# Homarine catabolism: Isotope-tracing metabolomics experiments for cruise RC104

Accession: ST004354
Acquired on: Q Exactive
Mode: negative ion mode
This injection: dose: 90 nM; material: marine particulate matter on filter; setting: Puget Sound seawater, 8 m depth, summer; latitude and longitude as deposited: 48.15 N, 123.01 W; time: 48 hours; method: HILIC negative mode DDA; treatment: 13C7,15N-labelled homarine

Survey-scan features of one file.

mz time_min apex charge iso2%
412.8313 14.66 8.1e5 - -
83.0238 14.66 6.9e5 - -
100.9587 14.66 4.4e5 - -
505.8554 14.66 4.0e5 - -
198.9183 14.66 3.6e5 - -
390.8620 14.66 3.3e5 - -
214.0794 14.66 2.2e5 - -
642.8192 14.66 2.2e5 - -
198.9267 14.66 2.0e5 - -
176.9160 14.67 1.8e6 - -
330.8415 14.67 1.5e6 - -
84.0078 14.67 4.0e5 - -
332.8374 14.67 2.9e5 - -
414.8279 14.67 2.6e5 - -
96.9587 14.69 1.0e9 1 5
194.9267 14.69 1.5e8 1 9
97.9581 14.70 9.0e6 - -
195.9261 14.70 2.6e6 - -
79.9561 14.70 2.5e6 - -
97.9629 14.70 1.5e6 - -
294.8903 14.70 4.2e5 - -
81.9518 14.70 3.7e5 - -
213.0738 14.70 2.9e5 - -
96.9527 14.72 6.6e6 - -
96.9411 14.72 1.8e6 - -
194.9093 14.72 6.0e5 - -
98.9483 14.72 3.1e5 - -
428.8088 14.72 2.9e5 - -
95.9511 14.72 2.8e5 - -
407.8887 14.72 2.2e5 - -
216.9088 14.74 1.3e6 - -
315.8646 14.74 7.4e5 - -
435.9196 14.74 6.0e5 - -
137.9397 14.74 3.2e5 - -
620.8496 14.74 3.0e5 - -
625.7918 14.74 2.2e5 - -
97.2057 14.75 1.8e6 - -
96.7126 14.75 1.8e6 - -
154.9051 14.75 1.8e5 - -
123.6825 14.75 1.8e5 - -
